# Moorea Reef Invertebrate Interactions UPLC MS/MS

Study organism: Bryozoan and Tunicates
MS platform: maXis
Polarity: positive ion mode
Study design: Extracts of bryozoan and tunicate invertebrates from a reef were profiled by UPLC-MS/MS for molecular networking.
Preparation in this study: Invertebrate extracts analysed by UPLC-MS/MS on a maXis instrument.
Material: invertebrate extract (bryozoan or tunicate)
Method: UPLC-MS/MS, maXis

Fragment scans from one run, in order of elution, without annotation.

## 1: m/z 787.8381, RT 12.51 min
msms = [
    (107.930, 55),
    (184.071, 41),
    (213.171, 29),
    (226.952, 100),
    (239.932, 31),
    (242.927, 39),
    (244.924, 39),
    (245.003, 40),
    (255.071, 32),
    (270.976, 38),
    (330.227, 31),
    (362.934, 48),
    (378.905, 29),
    (413.268, 32),
    (420.885, 38),
    (447.918, 32),
    (479.195, 31),
    (498.899, 50),
    (534.208, 39),
    (587.547, 40),
    (603.468, 32),
    (607.373, 36),
    (658.447, 30),
    (671.010, 30),
    (729.483, 61),
    (730.498, 32),
    (731.498, 62),
    (734.498, 32)
]

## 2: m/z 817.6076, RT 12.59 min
msms = [
    (127.034, 37),
    (158.962, 49),
    (184.077, 42),
    (226.951, 98),
    (270.975, 63),
    (277.189, 35),
    (362.919, 39),
    (415.916, 38),
    (450.188, 37),
    (465.209, 41),
    (474.326, 38),
    (474.945, 34),
    (498.891, 36),
    (533.440, 41),
    (566.893, 34),
    (586.882, 35),
    (601.275, 39),
    (610.897, 35),
    (675.587, 38),
    (694.824, 36),
    (751.499, 40),
    (754.593, 53),
    (776.551, 36),
    (790.564, 38),
    (813.677, 38),
    (814.720, 44),
    (815.743, 42),
    (817.614, 100)
]

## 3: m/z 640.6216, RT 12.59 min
msms = [
    (109.100, 30),
    (128.956, 29),
    (130.835, 18),
    (150.936, 19),
    (158.963, 21),
    (193.081, 18),
    (226.954, 100),
    (231.137, 26),
    (270.975, 23),
    (283.258, 30),
    (288.920, 28),
    (300.895, 24),
    (301.209, 31),
    (311.288, 22),
    (312.299, 18),
    (312.325, 30),
    (323.982, 21),
    (331.337, 29),
    (340.333, 19),
    (357.251, 22),
    (371.158, 24),
    (405.180, 20),
    (432.911, 19),
    (441.236, 23),
    (447.020, 22),
    (509.470, 19),
    (596.487, 18),
    (640.621, 49)
]

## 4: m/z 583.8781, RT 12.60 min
msms = [
    (107.967, 54),
    (133.023, 57),
    (158.966, 82),
    (175.975, 60),
    (191.072, 52),
    (193.095, 44),
    (200.962, 38),
    (210.063, 39),
    (226.949, 100),
    (242.921, 43),
    (243.941, 56),
    (283.266, 43),
    (287.303, 40),
    (297.273, 38),
    (311.141, 46),
    (311.300, 88),
    (331.142, 53),
    (338.135, 47),
    (366.905, 62),
    (406.883, 42),
    (478.272, 42),
    (514.442, 53),
    (517.361, 69),
    (555.784, 37),
    (581.306, 44),
    (581.361, 53),
    (581.546, 54),
    (581.848, 48)
]

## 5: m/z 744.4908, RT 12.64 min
msms = [
    (153.057, 50),
    (158.967, 39),
    (164.001, 46),
    (177.156, 42),
    (179.102, 43),
    (220.208, 42),
    (226.950, 46),
    (233.095, 47),
    (264.939, 50),
    (265.956, 41),
    (270.978, 43),
    (271.011, 60),
    (271.984, 46),
    (298.285, 45),
    (309.169, 46),
    (338.958, 45),
    (362.922, 100),
    (401.174, 43),
    (430.911, 72),
    (439.883, 49),
    (447.891, 40),
    (463.297, 43),
    (482.334, 43),
    (486.471, 49),
    (583.873, 62),
    (603.463, 60),
    (607.499, 60),
    (732.778, 43)
]

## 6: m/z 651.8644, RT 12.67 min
msms = [
    (134.997, 25),
    (153.074, 33),
    (158.962, 93),
    (175.037, 25),
    (200.954, 23),
    (226.951, 100),
    (235.146, 37),
    (242.923, 58),
    (243.944, 34),
    (270.969, 29),
    (286.255, 29),
    (294.931, 25),
    (300.201, 25),
    (302.304, 28),
    (311.926, 24),
    (315.076, 24),
    (323.212, 26),
    (327.104, 23),
    (339.324, 25),
    (350.911, 31),
    (371.242, 24),
    (461.253, 27),
    (482.312, 31),
    (585.562, 27),
    (589.550, 25),
    (648.860, 30),
    (649.488, 25),
    (649.557, 36)
]

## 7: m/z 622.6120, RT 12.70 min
msms = [
    (158.959, 27),
    (226.947, 87),
    (226.980, 30),
    (227.277, 32),
    (227.949, 39),
    (299.203, 48),
    (311.288, 61),
    (311.373, 42),
    (311.934, 55),
    (312.297, 37),
    (312.322, 39),
    (338.338, 94),
    (339.346, 50),
    (355.292, 31),
    (356.353, 34),
    (386.757, 50),
    (410.200, 29),
    (417.231, 29),
    (434.879, 34),
    (459.393, 26),
    (495.214, 40),
    (497.354, 48),
    (556.328, 30),
    (619.364, 34),
    (619.471, 33),
    (620.404, 47),
    (620.531, 52),
    (622.606, 100)
]

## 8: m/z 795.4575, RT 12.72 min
msms = [
    (135.953, 7),
    (136.108, 7),
    (158.963, 8),
    (163.210, 9),
    (183.815, 7),
    (187.114, 6),
    (187.149, 7),
    (197.115, 7),
    (215.135, 8),
    (226.952, 100),
    (227.988, 7),
    (270.992, 6),
    (273.180, 7),
    (362.928, 15),
    (430.915, 8),
    (497.274, 7),
    (498.903, 9),
    (547.054, 7),
    (591.503, 8),
    (609.428, 6),
    (638.415, 6),
    (641.157, 7),
    (672.004, 7),
    (685.440, 8),
    (732.450, 6),
    (787.631, 7),
    (793.509, 7),
    (793.563, 7)
]

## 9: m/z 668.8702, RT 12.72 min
msms = [
    (139.076, 16),
    (158.962, 39),
    (226.951, 100),
    (233.113, 19),
    (234.969, 15),
    (255.821, 14),
    (283.263, 18),
    (312.986, 18),
    (329.233, 28),
    (332.283, 13),
    (338.270, 21),
    (338.336, 15),
    (340.325, 15),
    (361.134, 14),
    (362.920, 50),
    (364.927, 15),
    (377.307, 19),
    (383.303, 18),
    (399.177, 16),
    (430.918, 30),
    (431.943, 15),
    (432.924, 16),
    (465.221, 18),
    (499.908, 15),
    (602.505, 19),
    (624.804, 20),
    (665.497, 14),
    (666.638, 26)
]

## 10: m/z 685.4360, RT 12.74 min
msms = [
    (95.089, 17),
    (137.105, 23),
    (158.967, 13),
    (226.952, 17),
    (227.955, 17),
    (264.127, 13),
    (297.293, 16),
    (307.935, 13),
    (311.253, 28),
    (326.074, 13),
    (339.152, 15),
    (387.301, 15),
    (389.100, 12),
    (465.238, 14),
    (515.448, 14),
    (517.329, 17),
    (570.865, 12),
    (601.528, 14),
    (619.421, 13),
    (641.464, 12),
    (655.427, 12),
    (664.845, 19),
    (667.612, 12),
    (682.552, 15),
    (682.630, 14),
    (683.335, 13),
    (683.410, 13),
    (685.429, 100)
]

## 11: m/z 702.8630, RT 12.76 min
msms = [
    (110.117, 4),
    (122.918, 3),
    (132.174, 3),
    (136.001, 3),
    (158.963, 9),
    (162.916, 4),
    (226.770, 4),
    (226.951, 100),
    (227.953, 6),
    (228.965, 3),
    (294.939, 11),
    (348.081, 4),
    (350.073, 3),
    (351.410, 3),
    (362.927, 17),
    (417.348, 3),
    (430.917, 16),
    (438.212, 3),
    (445.314, 3),
    (501.901, 3),
    (502.869, 3),
    (509.492, 3),
    (587.706, 3),
    (591.486, 5),
    (592.485, 5),
    (665.440, 3),
    (699.623, 3),
    (700.339, 4)
]

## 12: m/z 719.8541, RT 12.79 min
msms = [
    (106.953, 21),
    (123.035, 22),
    (129.985, 20),
    (158.965, 26),
    (160.969, 22),
    (176.969, 21),
    (184.076, 25),
    (226.949, 100),
    (242.921, 22),
    (243.947, 22),
    (280.300, 22),
    (281.310, 20),
    (310.913, 21),
    (315.118, 28),
    (339.286, 23),
    (341.295, 28),
    (359.179, 22),
    (359.259, 36),
    (362.922, 23),
    (378.893, 37),
    (379.928, 43),
    (381.926, 24),
    (415.340, 23),
    (482.225, 20),
    (557.511, 27),
    (577.515, 20),
    (591.495, 23),
    (648.855, 20)
]

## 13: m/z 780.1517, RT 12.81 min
msms = [
    (115.123, 35),
    (146.987, 35),
    (184.073, 100),
    (198.074, 40),
    (207.995, 36),
    (226.949, 95),
    (264.131, 40),
    (271.201, 41),
    (329.013, 32),
    (362.921, 50),
    (370.883, 35),
    (374.885, 30),
    (393.203, 30),
    (430.910, 50),
    (436.860, 36),
    (438.187, 33),
    (474.716, 38),
    (498.901, 35),
    (499.886, 35),
    (564.204, 34),
    (599.495, 39),
    (670.608, 31),
    (732.477, 38),
    (736.337, 31),
    (776.086, 30),
    (776.330, 34),
    (778.564, 46),
    (780.153, 72)
]

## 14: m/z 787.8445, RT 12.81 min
msms = [
    (123.082, 43),
    (158.975, 36),
    (169.198, 37),
    (182.211, 34),
    (184.069, 36),
    (187.041, 36),
    (226.952, 100),
    (243.941, 33),
    (270.977, 31),
    (294.945, 43),
    (362.923, 73),
    (378.898, 37),
    (379.914, 34),
    (380.905, 35),
    (430.917, 32),
    (445.093, 38),
    (447.887, 42),
    (452.136, 30),
    (454.911, 30),
    (465.213, 29),
    (467.223, 30),
    (545.498, 31),
    (585.535, 34),
    (648.557, 38),
    (716.593, 36),
    (731.492, 66),
    (732.496, 42),
    (756.529, 30)
]

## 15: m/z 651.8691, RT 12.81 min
msms = [
    (158.970, 37),
    (175.954, 30),
    (226.949, 92),
    (228.954, 37),
    (242.916, 30),
    (243.270, 31),
    (243.937, 100),
    (264.926, 23),
    (285.190, 34),
    (294.932, 23),
    (310.913, 28),
    (311.313, 46),
    (316.111, 23),
    (330.881, 28),
    (336.155, 46),
    (340.366, 30),
    (347.184, 31),
    (362.912, 22),
    (362.934, 41),
    (430.895, 33),
    (465.222, 31),
    (472.249, 25),
    (535.339, 22),
    (545.502, 24),
    (648.456, 30),
    (648.570, 35),
    (649.089, 26),
    (649.436, 27)
]

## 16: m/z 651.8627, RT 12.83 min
msms = [
    (107.970, 30),
    (158.962, 23),
    (163.150, 26),
    (181.086, 26),
    (197.244, 18),
    (226.951, 100),
    (228.954, 19),
    (242.925, 56),
    (243.944, 20),
    (244.946, 16),
    (255.978, 17),
    (265.954, 23),
    (301.223, 20),
    (303.163, 20),
    (309.985, 16),
    (311.299, 18),
    (313.053, 20),
    (319.196, 21),
    (368.390, 28),
    (393.022, 18),
    (430.907, 17),
    (459.764, 21),
    (476.786, 17),
    (555.002, 16),
    (580.818, 21),
    (620.403, 21),
    (620.924, 17),
    (649.587, 19)
]

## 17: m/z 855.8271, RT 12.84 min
msms = [
    (146.987, 33),
    (158.970, 32),
    (205.129, 26),
    (209.055, 33),
    (223.167, 27),
    (226.949, 100),
    (242.951, 25),
    (294.935, 48),
    (302.208, 25),
    (311.012, 27),
    (347.185, 25),
    (361.664, 25),
    (378.905, 25),
    (378.975, 25),
    (379.925, 51),
    (446.885, 25),
    (447.894, 28),
    (469.863, 25),
    (500.945, 26),
    (510.913, 26),
    (556.817, 25),
    (649.216, 29),
    (712.681, 25),
    (763.488, 33),
    (790.569, 42),
    (791.563, 53),
    (808.528, 29),
    (853.750, 36)
]

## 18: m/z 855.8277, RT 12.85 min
msms = [
    (92.130, 29),
    (111.033, 36),
    (130.158, 34),
    (143.087, 30),
    (158.967, 30),
    (160.970, 28),
    (224.095, 26),
    (225.103, 32),
    (226.951, 100),
    (277.186, 32),
    (362.930, 62),
    (378.895, 27),
    (379.915, 30),
    (407.213, 28),
    (415.186, 28),
    (430.917, 65),
    (446.924, 30),
    (447.903, 40),
    (449.906, 30),
    (522.258, 26),
    (607.545, 26),
    (634.868, 26),
    (731.520, 28),
    (733.490, 32),
    (752.705, 30),
    (771.510, 28),
    (788.542, 28),
    (790.542, 26)
]

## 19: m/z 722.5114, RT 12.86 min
msms = [
    (129.986, 17),
    (158.962, 15),
    (175.949, 17),
    (196.220, 27),
    (201.162, 20),
    (215.147, 20),
    (218.918, 19),
    (226.950, 100),
    (226.987, 15),
    (242.919, 18),
    (243.942, 22),
    (265.821, 16),
    (293.281, 15),
    (294.935, 16),
    (356.331, 17),
    (359.254, 40),
    (360.269, 19),
    (365.265, 16),
    (366.895, 16),
    (430.271, 17),
    (434.905, 16),
    (447.884, 19),
    (570.881, 17),
    (650.605, 15),
    (651.422, 19),
    (680.508, 16),
    (685.428, 25),
    (686.439, 18)
]

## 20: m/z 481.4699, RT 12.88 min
msms = [
    (151.927, 12),
    (158.966, 63),
    (185.168, 23),
    (188.196, 24),
    (197.073, 20),
    (212.196, 30),
    (212.236, 20),
    (214.214, 21),
    (224.247, 25),
    (240.232, 100),
    (241.231, 48),
    (242.248, 65),
    (243.242, 29),
    (252.230, 19),
    (268.264, 23),
    (277.175, 30),
    (279.156, 28),
    (297.105, 27),
    (343.175, 14),
    (397.248, 20),
    (413.267, 18),
    (415.279, 16),
    (421.867, 16),
    (451.464, 19),
    (478.146, 35),
    (479.220, 19),
    (479.284, 39),
    (481.476, 28)
]

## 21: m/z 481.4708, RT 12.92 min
msms = [
    (164.933, 13),
    (171.870, 18),
    (173.795, 11),
    (179.001, 18),
    (212.199, 45),
    (212.236, 33),
    (213.011, 15),
    (228.196, 17),
    (233.080, 13),
    (237.106, 21),
    (240.233, 100),
    (241.233, 39),
    (242.245, 59),
    (242.291, 17),
    (243.258, 18),
    (249.826, 9),
    (253.239, 26),
    (282.259, 21),
    (301.140, 17),
    (343.131, 11),
    (348.238, 10),
    (371.163, 21),
    (413.276, 12),
    (415.267, 13),
    (451.458, 14),
    (452.466, 17),
    (478.446, 19),
    (479.259, 15)
]

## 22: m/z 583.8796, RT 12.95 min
msms = [
    (145.105, 33),
    (158.966, 33),
    (174.941, 62),
    (190.989, 35),
    (197.115, 30),
    (216.927, 30),
    (226.952, 100),
    (239.931, 37),
    (243.056, 31),
    (243.933, 53),
    (243.955, 27),
    (244.945, 25),
    (255.227, 37),
    (257.051, 33),
    (281.140, 28),
    (283.258, 43),
    (296.325, 53),
    (308.896, 24),
    (309.985, 25),
    (310.924, 40),
    (361.353, 29),
    (448.140, 28),
    (452.885, 24),
    (513.406, 34),
    (518.416, 25),
    (564.554, 24),
    (581.403, 26),
    (581.489, 24)
]

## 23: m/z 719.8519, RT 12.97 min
msms = [
    (158.962, 28),
    (159.057, 27),
    (200.943, 26),
    (206.252, 35),
    (218.215, 30),
    (226.951, 100),
    (243.944, 26),
    (270.975, 28),
    (285.223, 27),
    (293.277, 26),
    (294.938, 25),
    (310.913, 27),
    (311.004, 28),
    (311.928, 61),
    (315.012, 26),
    (329.168, 24),
    (339.281, 25),
    (340.292, 28),
    (359.259, 52),
    (362.922, 28),
    (364.274, 27),
    (465.273, 27),
    (466.870, 32),
    (574.231, 32),
    (648.578, 25),
    (662.463, 29),
    (681.493, 25),
    (686.445, 27)
]

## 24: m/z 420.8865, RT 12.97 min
msms = [
    (143.888, 28),
    (158.962, 66),
    (165.091, 52),
    (175.034, 33),
    (181.085, 32),
    (216.918, 26),
    (217.079, 20),
    (226.946, 82),
    (240.912, 43),
    (251.185, 41),
    (284.166, 22),
    (294.942, 54),
    (299.210, 37),
    (305.292, 48),
    (306.141, 32),
    (307.147, 38),
    (321.145, 20),
    (330.881, 40),
    (331.290, 39),
    (350.271, 29),
    (353.262, 34),
    (360.843, 26),
    (361.194, 40),
    (376.326, 30),
    (418.084, 25),
    (419.242, 40),
    (419.288, 58),
    (419.316, 100)
]

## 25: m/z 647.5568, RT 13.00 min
msms = [
    (135.001, 53),
    (158.963, 82),
    (216.895, 33),
    (226.952, 92),
    (229.878, 36),
    (241.045, 50),
    (242.928, 58),
    (243.943, 51),
    (259.919, 30),
    (295.940, 30),
    (297.272, 32),
    (309.001, 28),
    (310.906, 40),
    (311.025, 29),
    (315.337, 39),
    (347.251, 43),
    (375.323, 38),
    (439.153, 32),
    (445.121, 31),
    (481.212, 28),
    (495.249, 35),
    (502.891, 48),
    (612.909, 42),
    (632.393, 42),
    (644.624, 37),
    (645.359, 35),
    (645.539, 52),
    (647.558, 100)
]

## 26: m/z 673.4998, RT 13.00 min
msms = [
    (65.901, 41),
    (134.941, 52),
    (158.962, 94),
    (226.951, 100),
    (230.920, 70),
    (263.155, 46),
    (264.974, 66),
    (265.966, 48),
    (270.982, 51),
    (301.903, 43),
    (312.339, 55),
    (315.241, 43),
    (379.950, 56),
    (383.058, 46),
    (401.182, 46),
    (432.969, 53),
    (436.922, 64),
    (440.263, 43),
    (471.436, 41),
    (502.882, 53),
    (517.229, 43),
    (572.435, 45),
    (605.499, 97),
    (606.514, 57),
    (606.627, 46),
    (607.513, 44),
    (655.524, 43),
    (671.627, 53)
]

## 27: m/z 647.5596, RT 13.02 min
msms = [
    (158.962, 45),
    (226.952, 62),
    (227.958, 22),
    (228.959, 17),
    (242.916, 17),
    (275.123, 18),
    (276.930, 19),
    (280.910, 19),
    (365.121, 26),
    (366.905, 20),
    (373.242, 22),
    (375.115, 19),
    (375.239, 18),
    (375.296, 24),
    (416.293, 20),
    (416.902, 18),
    (420.887, 18),
    (425.264, 24),
    (443.767, 27),
    (502.880, 27),
    (560.421, 20),
    (573.482, 16),
    (585.505, 20),
    (638.847, 17),
    (645.399, 20),
    (645.490, 16),
    (645.591, 20),
    (647.561, 100)
]

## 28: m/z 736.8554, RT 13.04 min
msms = [
    (158.966, 85),
    (164.007, 35),
    (184.069, 42),
    (226.950, 91),
    (227.949, 39),
    (277.017, 37),
    (294.939, 33),
    (326.291, 37),
    (362.927, 55),
    (367.241, 34),
    (430.911, 100),
    (431.906, 37),
    (432.911, 35),
    (434.896, 36),
    (462.283, 35),
    (465.219, 32),
    (488.848, 40),
    (498.890, 39),
    (512.671, 32),
    (549.523, 43),
    (566.887, 43),
    (605.518, 63),
    (620.591, 48),
    (634.870, 36),
    (673.113, 34),
    (702.870, 66),
    (710.165, 50),
    (734.552, 36)
]

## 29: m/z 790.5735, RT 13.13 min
msms = [
    (128.076, 18),
    (158.962, 23),
    (184.071, 56),
    (186.076, 15),
    (188.147, 16),
    (207.997, 16),
    (226.744, 15),
    (226.950, 100),
    (311.938, 20),
    (362.921, 31),
    (392.477, 15),
    (447.914, 15),
    (452.212, 19),
    (453.876, 15),
    (462.933, 19),
    (566.884, 20),
    (581.565, 17),
    (607.502, 20),
    (699.547, 17),
    (705.484, 43),
    (706.474, 17),
    (721.557, 16),
    (726.691, 16),
    (731.494, 86),
    (732.496, 58),
    (733.502, 35),
    (734.493, 16),
    (788.536, 15)
]

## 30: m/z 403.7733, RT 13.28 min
msms = [
    (104.104, 22),
    (129.066, 11),
    (134.996, 11),
    (159.175, 11),
    (181.034, 12),
    (198.917, 11),
    (214.917, 24),
    (215.943, 12),
    (220.930, 27),
    (227.931, 12),
    (232.928, 43),
    (249.143, 15),
    (250.943, 17),
    (274.822, 13),
    (287.191, 12),
    (339.038, 13),
    (341.176, 52),
    (342.184, 13),
    (343.194, 100),
    (344.199, 53),
    (345.170, 12),
    (352.924, 12),
    (359.245, 16),
    (360.189, 12),
    (380.893, 13),
    (382.275, 14),
    (387.316, 12),
    (390.084, 12)
]

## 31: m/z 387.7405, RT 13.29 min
msms = [
    (158.920, 26),
    (159.928, 24),
    (161.966, 28),
    (166.058, 23),
    (186.899, 26),
    (196.994, 28),
    (214.916, 40),
    (232.925, 90),
    (240.020, 26),
    (240.122, 28),
    (250.943, 40),
    (277.115, 38),
    (282.853, 23),
    (288.838, 27),
    (303.879, 27),
    (324.324, 23),
    (330.866, 27),
    (330.945, 24),
    (331.380, 24),
    (335.407, 25),
    (337.202, 37),
    (341.177, 100),
    (341.237, 25),
    (342.183, 28),
    (343.185, 24),
    (352.652, 28),
    (357.837, 31),
    (359.201, 28)
]

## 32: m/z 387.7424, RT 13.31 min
msms = [
    (121.097, 35),
    (144.002, 41),
    (149.024, 77),
    (184.071, 45),
    (184.981, 35),
    (193.053, 35),
    (200.981, 36),
    (214.913, 71),
    (232.936, 45),
    (250.936, 73),
    (256.971, 40),
    (267.161, 43),
    (280.301, 56),
    (285.166, 38),
    (289.769, 40),
    (293.979, 41),
    (294.835, 40),
    (302.701, 43),
    (318.871, 76),
    (328.908, 48),
    (329.919, 39),
    (337.198, 41),
    (341.179, 100),
    (342.181, 56),
    (346.912, 81),
    (365.767, 36),
    (366.802, 41),
    (385.252, 43)
]

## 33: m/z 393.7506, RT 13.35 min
msms = [
    (143.132, 67),
    (149.031, 61),
    (216.040, 61),
    (241.029, 61),
    (261.756, 80),
    (264.282, 85),
    (269.977, 71),
    (285.186, 61),
    (290.179, 100),
    (299.860, 65),
    (313.201, 67),
    (316.949, 79),
    (320.899, 64),
    (323.301, 65),
    (335.375, 82),
    (335.885, 88),
    (337.206, 68),
    (338.204, 80),
    (339.833, 67),
    (342.177, 71),
    (347.191, 73),
    (354.864, 76),
    (363.132, 85),
    (367.194, 82),
    (372.792, 98),
    (380.400, 67),
    (386.268, 74),
    (391.162, 71)
]

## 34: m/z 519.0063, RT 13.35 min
msms = [
    (135.114, 41),
    (168.985, 40),
    (325.063, 45),
    (351.097, 45),
    (362.670, 39),
    (395.485, 40),
    (396.479, 40),
    (421.823, 51),
    (430.828, 48),
    (437.737, 50),
    (438.432, 38),
    (442.493, 77),
    (449.850, 45),
    (451.491, 41),
    (463.399, 40),
    (464.346, 44),
    (465.277, 38),
    (480.479, 49),
    (485.808, 38),
    (486.804, 40),
    (487.001, 41),
    (488.979, 40),
    (492.208, 40),
    (498.490, 100),
    (500.329, 39),
    (507.502, 76),
    (507.988, 42),
    (509.294, 43)
]

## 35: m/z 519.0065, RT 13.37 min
msms = [
    (319.166, 27),
    (357.108, 27),
    (386.475, 26),
    (387.341, 25),
    (396.475, 27),
    (397.180, 46),
    (398.894, 22),
    (400.350, 35),
    (407.822, 22),
    (409.290, 25),
    (424.473, 34),
    (433.300, 31),
    (442.483, 100),
    (443.926, 23),
    (451.492, 41),
    (452.829, 29),
    (466.492, 35),
    (477.837, 25),
    (480.485, 30),
    (480.532, 23),
    (496.316, 22),
    (498.487, 22),
    (498.997, 58),
    (504.579, 36),
    (507.494, 30),
    (508.004, 46),
    (508.518, 31),
    (517.193, 30)
]

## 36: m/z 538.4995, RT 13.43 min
msms = [
    (269.919, 25),
    (373.088, 22),
    (385.018, 32),
    (404.495, 48),
    (404.907, 26),
    (422.856, 23),
    (424.457, 22),
    (432.965, 23),
    (433.491, 26),
    (437.255, 22),
    (442.485, 70),
    (442.937, 22),
    (444.316, 25),
    (444.828, 23),
    (451.488, 100),
    (451.985, 31),
    (461.185, 30),
    (476.837, 27),
    (478.685, 25),
    (480.477, 25),
    (480.877, 23),
    (481.740, 30),
    (498.493, 99),
    (498.996, 26),
    (507.495, 84),
    (507.537, 26),
    (507.994, 25),
    (516.498, 45)
]

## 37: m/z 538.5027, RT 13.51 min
msms = [
    (95.008, 62),
    (115.955, 56),
    (150.995, 54),
    (168.975, 65),
    (188.930, 62),
    (335.768, 65),
    (340.105, 56),
    (342.990, 70),
    (359.254, 62),
    (385.475, 68),
    (386.472, 62),
    (395.485, 52),
    (395.976, 56),
    (404.991, 52),
    (424.973, 66),
    (426.837, 57),
    (432.476, 57),
    (433.975, 53),
    (438.816, 63),
    (442.486, 87),
    (442.850, 57),
    (446.862, 53),
    (451.488, 100),
    (464.865, 53),
    (497.269, 66),
    (498.991, 61),
    (500.134, 54),
    (514.510, 71)
]

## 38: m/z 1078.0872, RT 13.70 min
msms = [
    (153.098, 12),
    (157.081, 100),
    (157.845, 5),
    (158.084, 8),
    (159.084, 14),
    (161.871, 6),
    (608.322, 21),
    (749.894, 20),
    (777.753, 7),
    (864.635, 9),
    (868.083, 9),
    (904.563, 14),
    (910.453, 6),
    (911.543, 8),
    (913.426, 4),
    (918.591, 14),
    (933.565, 14),
    (938.787, 18),
    (943.992, 12),
    (951.058, 15),
    (974.689, 12),
    (1020.584, 7)
]

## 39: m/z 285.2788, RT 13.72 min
msms = [
    (82.976, 44),
    (101.868, 16),
    (113.062, 43),
    (133.103, 41),
    (136.923, 50),
    (161.962, 39),
    (168.918, 34),
    (185.932, 54),
    (190.947, 54),
    (193.009, 12),
    (194.945, 35),
    (197.047, 33),
    (198.931, 100),
    (216.942, 57),
    (218.029, 48),
    (220.920, 36),
    (220.955, 38),
    (234.952, 75),
    (237.877, 39),
    (245.002, 42),
    (246.891, 40),
    (248.948, 45),
    (251.112, 10),
    (252.962, 25),
    (253.092, 62),
    (263.910, 48),
    (269.954, 26),
    (270.919, 51)
]

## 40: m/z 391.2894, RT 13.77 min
msms = [
    (107.006, 25),
    (121.027, 42),
    (149.022, 100),
    (150.024, 33),
    (226.920, 26),
    (232.934, 24),
    (243.909, 39),
    (258.938, 23),
    (263.916, 34),
    (276.103, 30),
    (276.993, 18),
    (283.928, 35),
    (286.884, 23),
    (289.958, 26),
    (298.889, 26),
    (301.892, 32),
    (302.895, 24),
    (311.156, 50),
    (325.138, 22),
    (327.186, 21),
    (331.218, 36),
    (332.848, 30),
    (336.377, 22),
    (349.399, 19),
    (354.882, 38),
    (354.908, 23),
    (368.870, 18),
    (372.884, 23)
]

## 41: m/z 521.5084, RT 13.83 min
msms = [
    (294.880, 21),
    (348.987, 18),
    (382.871, 15),
    (389.991, 17),
    (395.977, 19),
    (397.981, 18),
    (405.476, 18),
    (410.872, 16),
    (410.933, 16),
    (416.835, 23),
    (424.481, 16),
    (425.879, 15),
    (432.530, 30),
    (433.975, 17),
    (442.486, 40),
    (451.486, 100),
    (460.774, 19),
    (461.389, 18),
    (466.917, 16),
    (472.516, 24),
    (472.776, 19),
    (489.498, 19),
    (489.973, 19),
    (494.912, 16),
    (498.486, 61),
    (498.998, 17),
    (507.491, 53),
    (508.001, 16)
]

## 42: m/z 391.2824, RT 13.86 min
msms = [
    (121.038, 19),
    (149.022, 100),
    (150.030, 17),
    (213.051, 17),
    (214.916, 20),
    (234.984, 19),
    (240.881, 16),
    (253.073, 20),
    (256.034, 16),
    (258.858, 23),
    (273.926, 20),
    (278.989, 18),
    (282.923, 14),
    (283.897, 17),
    (290.955, 22),
    (305.135, 17),
    (307.841, 16),
    (309.147, 15),
    (310.141, 21),
    (311.818, 16),
    (317.229, 16),
    (323.119, 17),
    (331.959, 27),
    (335.888, 19),
    (347.250, 25),
    (347.877, 15),
    (354.883, 14),
    (355.339, 29)
]

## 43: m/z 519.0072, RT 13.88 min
msms = [
    (187.097, 28),
    (239.100, 20),
    (318.949, 22),
    (354.879, 20),
    (355.883, 21),
    (369.389, 23),
    (386.858, 21),
    (395.489, 45),
    (420.851, 25),
    (424.463, 24),
    (424.490, 27),
    (424.963, 29),
    (427.395, 31),
    (430.881, 21),
    (431.864, 21),
    (439.194, 26),
    (442.482, 42),
    (449.302, 32),
    (451.496, 68),
    (452.006, 24),
    (456.854, 22),
    (457.845, 20),
    (460.492, 22),
    (480.481, 21),
    (489.489, 21),
    (498.492, 90),
    (507.492, 100),
    (516.496, 20)
]

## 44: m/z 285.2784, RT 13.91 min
msms = [
    (117.088, 40),
    (131.000, 74),
    (142.989, 32),
    (160.913, 34),
    (164.991, 36),
    (167.940, 53),
    (168.922, 35),
    (168.939, 36),
    (173.931, 42),
    (174.892, 29),
    (180.919, 44),
    (193.999, 32),
    (198.889, 33),
    (198.937, 28),
    (211.961, 29),
    (216.935, 32),
    (224.887, 28),
    (226.938, 51),
    (228.884, 47),
    (237.905, 26),
    (239.928, 30),
    (242.904, 42),
    (244.932, 100),
    (251.128, 29),
    (252.953, 31),
    (255.150, 38),
    (260.910, 35),
    (262.916, 31)
]

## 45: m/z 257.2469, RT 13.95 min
msms = [
    (136.996, 49),
    (140.965, 46),
    (163.912, 69),
    (163.948, 61),
    (167.018, 41),
    (167.917, 51),
    (168.931, 47),
    (169.106, 62),
    (176.979, 49),
    (178.945, 57),
    (182.911, 49),
    (183.920, 83),
    (185.932, 45),
    (195.915, 51),
    (198.924, 68),
    (200.921, 52),
    (201.920, 53),
    (212.929, 97),
    (213.922, 45),
    (218.939, 43),
    (220.935, 84),
    (224.029, 57),
    (228.923, 53),
    (234.984, 44),
    (236.950, 98),
    (240.933, 47),
    (252.949, 72),
    (254.958, 100)
]
